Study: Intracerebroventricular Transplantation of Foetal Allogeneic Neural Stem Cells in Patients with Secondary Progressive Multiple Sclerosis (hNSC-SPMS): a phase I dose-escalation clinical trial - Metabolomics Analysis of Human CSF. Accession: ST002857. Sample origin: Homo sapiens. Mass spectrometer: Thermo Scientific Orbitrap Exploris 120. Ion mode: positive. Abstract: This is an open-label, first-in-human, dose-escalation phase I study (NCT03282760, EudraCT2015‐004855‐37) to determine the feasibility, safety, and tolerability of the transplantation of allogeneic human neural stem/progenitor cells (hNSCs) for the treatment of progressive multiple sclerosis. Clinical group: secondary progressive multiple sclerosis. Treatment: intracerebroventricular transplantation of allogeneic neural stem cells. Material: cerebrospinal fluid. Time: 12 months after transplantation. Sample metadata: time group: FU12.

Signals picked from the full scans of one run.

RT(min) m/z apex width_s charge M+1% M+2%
0.66 394.793 2.7e6 1 - - -
0.66 458.786 2.4e6 1 - - -
0.66 276.878 2.4e6 1 - - -
0.66 148.935 1.5e6 1 - - -
0.66 336.834 1.2e6 1 - - -
0.67 80.948 2.6e7 2 - - -
0.67 206.894 1.3e7 1 - - -
0.67 82.945 9.3e6 2 - - -
0.67 208.891 8.6e6 1 - - -
0.67 382.767 6.1e6 1 - - -
0.67 266.850 5.9e6 1 - - -
0.67 264.853 5.9e6 1 - - -
0.67 324.808 5.7e6 1 - - -
0.67 322.811 4.4e6 1 - - -
0.67 440.726 4.3e6 1 - - -
0.67 384.764 3.8e6 1 - - -
0.67 442.723 3.7e6 1 - - -
0.67 380.770 3.6e6 1 - - -
0.67 450.754 3.6e6 1 - - -
0.67 498.684 2.7e6 1 - - -
0.67 326.805 2.6e6 1 - - -
0.67 500.681 2.5e6 1 - - -
0.67 448.757 2.5e6 1 - - -
0.67 508.713 2.4e6 1 - - -
0.67 438.728 2.3e6 1 - - -
0.67 452.751 2.3e6 1 - - -
0.67 510.710 2.0e6 1 - - -
0.67 568.669 2.0e6 1 - - -
0.67 268.847 1.9e6 1 - - -
0.67 566.672 1.8e6 1 - - -
0.67 556.643 1.7e6 1 - - -
0.67 502.678 1.5e6 1 - - -
0.67 210.888 1.4e6 1 - - -
0.67 506.716 1.4e6 1 - - -
0.67 444.720 1.3e6 1 - - -
0.67 626.628 1.3e6 1 - - -
0.67 386.761 1.2e6 1 - - -
0.67 496.687 1.2e6 1 - - -
0.67 624.631 1.2e6 1 - - -
0.67 222.868 1.1e6 1 - - -
0.67 512.707 9.1e5 1 - - -
0.67 564.675 8.8e5 1 - - -
0.67 398.741 8.6e5 1 - - -
0.67 256.821 1.2e7 1 - - -
0.67 254.824 9.1e6 1 - - -
0.67 314.779 6.4e6 1 - - -
0.67 258.818 5.7e6 1 - - -
0.67 196.865 5.4e6 2 - - -
0.67 198.862 5.1e6 2 - - -
0.67 312.782 4.2e6 1 - - -
0.67 316.776 4.0e6 1 - - -
0.67 138.906 3.6e6 2 - - -
0.67 96.922 2.5e6 1 - - -
0.67 140.904 2.4e6 1 - - -
0.67 558.640 1.9e6 1 - - -
0.67 200.859 1.7e6 2 - - -
0.67 560.637 1.4e6 1 - - -
0.67 318.773 1.3e6 1 - - -
0.67 188.176 1.3e6 1 - - -
0.67 260.815 1.2e6 1 - - -
0.67 486.658 1.1e6 1 - - -
0.67 366.913 1.1e6 2 - - -
0.67 388.712 1.0e6 1 - - -
0.67 272.795 9.8e5 1 - - -
0.68 169.058 9.6e6 1 1 5 -
0.68 191.040 7.3e6 2 1 5 -
0.68 372.738 6.3e6 1 - - -
0.68 430.697 5.3e6 1 - - -
0.68 374.735 5.2e6 1 - - -
0.68 432.694 5.0e6 1 - - -
0.68 175.119 4.1e6 1 1 6 -
0.68 370.741 3.5e6 1 - - -
0.68 490.652 3.5e6 1 - - -
0.68 219.026 2.9e6 1 - - -
0.68 488.655 2.9e6 1 - - -
0.68 434.691 2.7e6 1 - - -
0.68 376.732 2.5e6 1 - - -
0.68 428.700 2.3e6 1 - - -
0.68 492.649 2.3e6 1 - - -
0.68 548.611 2.2e6 1 - - -
0.68 550.608 1.8e6 1 - - -
0.68 782.443 1.8e6 1 - - -
0.68 546.614 1.8e6 1 - - -
0.68 606.570 1.7e6 1 - - -
0.68 608.567 1.6e6 1 - - -
0.68 248.999 1.6e6 2 - - -
0.68 780.446 1.6e6 1 - - -
0.68 784.440 1.4e6 1 - - -
0.68 306.958 1.2e6 2 - - -
0.68 151.048 1.2e6 1 - - -
0.68 604.573 1.1e6 1 - - -
0.68 364.916 1.1e6 2 - - -
0.68 188.139 1.0e6 1 - - -
0.68 225.034 9.7e5 1 - - -
0.68 482.831 9.5e5 1 - - -
0.68 152.032 8.9e5 1 - - -
0.68 390.709 8.7e5 1 - - -
0.68 424.872 8.6e5 2 - - -
0.68 203.052 6.7e7 1 1 6 1
0.68 147.076 1.9e7 1 1 5 -
0.68 104.107 1.8e7 1 1 5 -
0.68 205.068 6.8e6 1 - - -
0.68 130.050 5.2e6 1 - - -
0.68 383.116 4.2e6 1 - - -
0.68 318.970 4.0e6 1 1 5 64
0.68 494.843 3.3e6 1 1 7 66
0.68 376.928 3.0e6 1 1 6 91
0.68 175.058 2.9e6 1 - - -
0.68 492.846 2.0e6 1 - - -
0.68 120.066 1.4e6 1 - - -
0.68 140.068 1.2e6 2 - - -
0.68 670.716 1.1e6 1 - - -
0.68 552.802 1.1e6 1 - - -
0.68 668.719 9.7e5 1 - - -
0.68 380.922 9.7e5 1 - - -
0.68 610.760 8.9e5 1 - - -
0.68 164.029 8.6e5 1 - - -
0.69 114.066 3.4e7 1 - - -
0.69 162.112 2.1e7 1 - - -
0.69 136.048 6.4e6 1 - - -
0.69 132.077 2.2e7 1 1 4 1
0.69 227.125 1.8e7 1 1 8 -
0.69 74.060 1.5e7 1 - - -
0.69 181.008 2.2e6 1 - - -
0.69 249.107 1.7e6 1 - - -
0.69 249.156 9.0e5 1 - - -
0.70 121.072 5.0e6 1 - - -
0.70 154.059 2.3e6 1 - - -
0.71 215.016 4.0e7 1 1 6 -
0.71 204.123 1.6e7 1 1 10 -
0.71 236.998 1.4e7 1 1 7 -
0.71 132.102 1.3e7 1 1 7 -
0.71 118.086 1.2e7 1 1 5 5
0.71 169.036 6.5e6 1 1 6 -
0.71 182.081 4.9e6 1 1 11 -
0.71 130.050 4.6e6 1 1 5 -
0.71 229.155 4.3e6 1 - - -
0.71 144.102 4.1e6 1 1 7 -
0.71 247.042 3.6e6 1 1 7 3
0.71 241.155 3.4e6 1 1 12 -
0.71 262.128 3.0e6 1 - - -
0.71 150.058 1.9e6 1 - - -
0.71 160.133 1.6e6 1 - - -
0.71 384.115 1.4e6 1 1 14 -
0.71 282.120 1.0e6 1 - - -
0.71 276.144 9.7e5 1 - - -
0.71 256.093 9.7e5 1 - - -
0.71 267.059 9.3e5 1 - - -
0.71 165.055 9.3e5 1 - - -
0.71 137.046 9.0e5 1 - - -
0.71 166.086 4.6e6 1 1 10 -
0.71 261.058 3.0e6 1 1 10 -
0.71 173.078 2.4e6 1 1 6 -
0.71 86.097 1.6e6 1 - - -
0.71 159.028 1.3e6 1 - - -
0.72 217.105 8.2e6 2 1 8 1
0.72 403.233 4.7e6 85 1 23 -
0.72 74.096 1.7e6 2 - - -
0.72 80.948 1.5e6 2 - - -
0.72 195.123 1.3e6 2 1 9 -
0.72 425.215 1.2e6 2 1 21 -
0.73 261.131 1.4e6 3 1 10 -
0.79 172.956 8.9e5 9 - - -
0.87 172.977 1.6e6 5 1 4 -
0.89 169.036 2.5e6 1 1 5 -
0.90 210.061 2.5e6 1 1 8 -
0.90 150.058 2.1e6 1 1 4 -
0.90 438.981 2.0e6 1 1 13 30
0.90 129.018 1.4e6 1 - - -
0.90 137.046 1.3e6 1 - - -
0.91 215.016 3.4e7 1 1 7 1
0.91 287.980 3.0e6 1 1 8 19
0.91 437.973 1.8e6 1 - - -
0.91 242.982 1.3e6 2 1 7 -
0.91 153.041 9.5e5 1 1 14 -
0.91 130.050 2.9e6 1 1 6 -
0.91 74.096 1.9e6 47 - - -
0.91 331.284 1.6e6 68 - - -
0.92 182.081 5.2e6 2 1 11 -
0.92 371.101 1.8e6 68 1 24 17
0.92 165.055 9.8e5 1 1 10 -
0.96 172.977 1.4e6 9 1 4 -
0.99 132.102 6.8e6 8 1 7 -
1.00 86.097 9.7e5 8 1 3 -
1.05 100.510 8.5e5 53 - - -
1.12 90.526 9.0e5 53 - - -
1.16 111.020 1.1e6 53 - - -
1.17 89.507 3.8e6 53 - - -
1.20 99.512 2.0e6 58 - - -
1.40 158.961 2.1e6 47 - - -
1.46 141.959 9.5e5 59 1 4 -
1.46 166.086 3.7e6 14 1 11 -
1.73 195.123 1.1e6 2 1 8 -
1.73 217.105 2.8e6 2 1 8 -
1.74 384.115 2.7e6 1 1 14 -
1.77 261.131 1.5e7 1 1 11 -
1.77 239.149 1.2e7 1 1 10 -
1.77 185.128 5.0e6 1 1 9 1
1.77 207.110 3.8e6 1 1 8 -
1.77 284.207 2.9e6 1 1 12 -
1.77 256.176 2.2e6 1 1 10 -
1.78 160.133 2.5e7 1 1 9 -
1.78 205.097 1.3e7 1 1 13 -
1.78 188.071 1.1e7 1 1 11 -
1.78 142.123 1.5e6 1 - - -
1.79 181.072 2.8e7 1 1 8 -
1.79 305.157 6.5e6 1 1 13 -
1.79 300.202 5.0e6 1 1 14 -
1.79 283.175 4.6e6 1 1 14 -
1.79 99.512 1.4e6 5 - - -
1.79 328.233 1.2e6 1 - - -
1.79 95.061 2.6e6 2 1 4 -
1.79 74.096 2.4e6 7 1 3 -
1.79 344.228 2.4e6 1 - - -
1.79 349.183 1.7e6 1 - - -
1.79 327.201 9.1e5 1 - - -
1.80 231.120 1.9e6 1 - - -
1.80 388.254 1.4e6 1 - - -
1.80 209.138 1.1e6 1 - - -
1.80 158.118 1.0e6 1 1 7 -
1.81 130.159 1.6e6 2 1 7 -
1.81 432.280 8.7e5 1 - - -
1.82 275.147 1.1e6 1 - - -
1.83 289.126 1.0e6 1 - - -
1.83 195.088 2.6e7 1 1 9 -
1.83 229.105 2.1e6 1 - - -
1.83 197.128 1.9e6 1 - - -
1.83 114.092 1.2e6 1 - - -
1.83 243.120 8.9e5 1 - - -
1.84 180.100 3.1e6 1 1 9 -
1.84 215.125 1.8e6 1 - - -
1.84 158.118 1.4e6 1 - - -
1.84 202.048 3.7e6 1 1 10 -
1.84 163.039 2.3e6 1 - - -
1.84 245.136 1.4e6 1 - - -
1.84 223.154 1.1e6 1 - - -
1.84 180.102 1.2e6 1 1 23 -
1.85 273.131 2.9e6 1 - - -
1.86 146.060 2.4e6 1 - - -
1.86 312.202 1.4e6 1 - - -
1.87 211.144 1.5e6 2 1 11 -
1.88 99.512 9.1e5 2 - - -
1.88 171.099 2.4e6 2 - - -
1.89 172.133 2.6e7 1 1 10 -
1.89 155.107 2.4e6 1 1 7 -
1.89 109.101 1.2e6 1 - - -
1.89 239.089 1.0e6 1 - - -
1.89 194.115 3.6e7 1 1 10 -
1.89 98.512 1.0e7 67 - - -
1.89 173.117 1.8e6 1 - - -
1.89 113.964 2.2e6 11 1 3 7
1.89 74.096 2.1e6 6 - - -
1.90 273.167 4.4e6 1 1 11 -
1.90 154.990 2.2e6 13 1 5 8
1.90 251.185 1.2e6 1 1 13 -
1.91 208.131 1.1e6 1 - - -
1.91 89.507 5.8e6 22 - - -
1.91 283.115 1.3e6 1 - - -
1.92 274.105 1.6e6 1 - - -
1.92 252.123 1.2e6 1 - - -
1.93 112.018 1.1e6 16 - - -
1.93 110.020 1.2e7 16 - - -
1.93 111.020 2.8e6 18 - - -
1.94 167.055 6.8e6 1 1 4 7
1.94 149.045 5.5e6 1 1 4 7
1.94 182.985 3.7e6 1 1 6 10
1.94 190.071 3.5e6 1 1 6 6
1.94 141.959 1.7e6 1 - - -
1.94 208.131 2.2e6 1 1 9 -
1.94 186.149 1.2e6 1 1 10 -
1.94 110.522 1.1e6 16 - - -
1.95 331.209 1.7e6 1 1 14 -
1.95 146.980 5.2e6 18 - - -
1.96 185.115 6.6e6 2 1 9 -
1.96 220.131 1.3e6 1 - - -
1.96 163.133 1.1e6 2 1 10 -
1.96 239.089 1.1e6 1 - - -
1.96 257.136 1.6e6 1 1 11 -
1.97 229.141 2.2e6 1 1 10 -
1.97 279.204 9.0e5 1 - - -
1.97 264.157 9.0e5 1 - - -
1.98 114.074 1.2e7 1 1 5 4
1.98 233.078 1.1e7 1 1 12 -
1.98 149.060 1.0e6 1 - - -
1.98 274.274 3.5e6 1 1 17 -
1.99 144.982 1.0e7 18 - - -
1.99 216.196 1.6e6 1 - - -
1.99 238.178 1.3e6 1 - - -
2.00 222.146 7.2e6 1 1 12 -
2.00 200.165 3.7e6 1 1 14 -
2.00 226.180 2.7e6 1 - - -
2.00 244.191 2.3e6 1 1 15 -
2.00 266.173 1.5e6 1 - - -
2.01 427.267 6.4e6 2 1 23 3
2.01 387.274 1.1e6 2 1 19 -
2.01 234.146 1.1e6 1 - - -
2.02 178.099 4.1e6 1 - - -
2.02 180.096 1.2e6 1 - - -
2.02 315.178 2.3e6 1 1 15 -
2.02 425.215 1.7e6 22 - - -
2.04 213.110 4.4e6 1 1 9 -
2.04 230.211 8.6e5 1 - - -
2.05 236.162 4.2e6 1 1 13 -
2.05 214.180 3.1e6 1 1 13 -
2.06 295.227 2.0e6 2 1 19 -
2.06 227.164 1.1e6 1 - - -
2.06 144.138 1.5e6 1 - - -
2.07 299.110 8.1e6 1 1 14 -
2.07 353.230 4.6e6 1 1 19 -
2.07 331.248 3.7e6 2 1 20 -
2.07 277.128 1.1e6 1 - - -
2.07 427.267 5.9e6 1 1 23 4
2.07 405.285 1.0e6 1 - - -
2.10 261.110 1.4e7 1 1 14 -
2.10 163.075 8.6e5 1 - - -
2.11 250.178 1.7e7 1 1 13 1
2.11 228.196 1.6e7 1 1 14 1
2.12 213.146 4.8e6 1 1 10 -
2.12 223.064 7.5e7 1 1 3 11
2.12 224.064 1.1e7 1 1 7 6
2.12 226.951 1.0e7 1 1 3 -
2.12 90.977 8.0e6 1 - - -
2.12 182.985 5.4e6 2 1 5 9
2.12 158.964 3.6e6 1 1 15 -
2.12 262.178 2.4e6 1 1 16 -
2.12 786.601 2.1e6 12 1 52 19
2.12 808.583 2.0e6 1 1 52 21
2.12 141.959 2.0e6 2 - - -
2.12 362.926 1.6e6 1 - - -
2.12 248.059 1.4e6 1 - - -
2.12 445.120 1.4e6 1 1 28 18
2.12 135.003 1.3e6 1 - - -
2.12 264.090 1.1e6 1 - - -
2.12 430.914 1.1e6 1 - - -
2.12 782.568 1.1e6 1 1 46 9
2.12 294.939 1.1e6 1 - - -
2.12 760.586 1.0e6 12 1 46 12
2.12 216.923 9.7e5 1 - - -
2.12 240.196 9.6e5 1 - - -
2.12 263.056 9.3e5 1 - - -
2.13 158.154 1.0e6 1 - - -
2.14 353.230 6.2e6 1 1 19 -
2.14 227.125 5.1e6 1 1 10 -
2.14 331.248 3.2e6 1 1 18 -
2.14 279.093 1.4e6 1 - - -
2.14 295.227 1.2e6 1 1 19 -
2.14 98.512 2.5e6 8 - - -
2.14 334.235 1.2e6 1 1 21 -
2.15 437.194 1.8e6 1 1 23 -
2.15 192.138 3.8e6 1 1 14 -
2.16 225.149 1.5e6 1 - - -
2.17 299.183 9.3e5 1 1 15 -
2.17 110.020 5.1e6 8 - - -
2.17 89.507 1.8e6 4 - - -
2.18 158.154 3.7e6 1 1 9 -
2.18 254.211 1.2e6 1 - - -
2.18 276.193 1.2e6 1 - - -
2.19 415.212 7.8e7 1 1 27 4
2.19 437.193 6.7e7 1 1 27 4
2.19 432.238 3.7e7 1 1 27 4
2.19 851.398 1.7e7 1 1 52 15
2.19 846.443 7.5e6 1 1 53 15
2.19 460.270 5.1e6 1 1 27 4
2.19 531.274 3.8e6 1 - - -
2.19 281.138 2.1e6 1 1 21 -
2.19 255.582 1.3e6 1 2 28 -
2.19 442.171 1.2e6 1 2 55 -
2.19 397.201 1.2e6 1 1 20 -
2.19 119.085 1.1e6 1 - - -
2.19 453.168 1.1e6 2 1 25 5
2.19 505.181 1.1e6 1 1 25 5
2.19 488.301 1.1e6 1 1 36 -
2.19 235.069 9.1e5 1 - - -
2.19 295.118 9.1e5 1 - - -
2.19 355.070 2.8e6 1 - - -
2.19 413.073 2.0e6 1 1 24 18
2.19 458.254 1.8e6 1 1 25 -
2.19 113.071 1.2e6 1 - - -
2.19 373.081 9.1e5 1 - - -
2.20 271.188 3.3e6 1 1 15 -
2.20 74.096 2.0e6 3 1 4 -
2.21 172.170 6.4e6 1 1 11 -
2.21 116.053 1.1e6 1 - - -
2.26 288.253 9.2e5 1 - - -
2.26 808.583 8.5e5 1 1 49 20
2.27 297.082 4.8e6 1 1 2 13
2.27 223.064 4.8e6 1 1 6 10
2.27 182.985 3.0e6 1 1 5 10
2.27 90.977 1.6e6 9 - - -
2.27 337.075 1.5e6 1 - - -
2.27 329.230 1.2e6 1 1 17 -
2.27 141.959 9.5e5 1 - - -
2.27 209.154 2.4e6 1 1 13 -
2.29 111.020 9.4e5 9 - - -
2.29 158.964 8.7e5 9 - - -
2.29 563.090 1.4e6 1 1 40 26
2.30 447.099 3.2e6 1 1 34 19
2.30 465.110 1.5e6 1 1 32 19
2.30 429.089 1.2e6 1 1 31 20
2.30 487.092 7.8e6 2 1 41 23
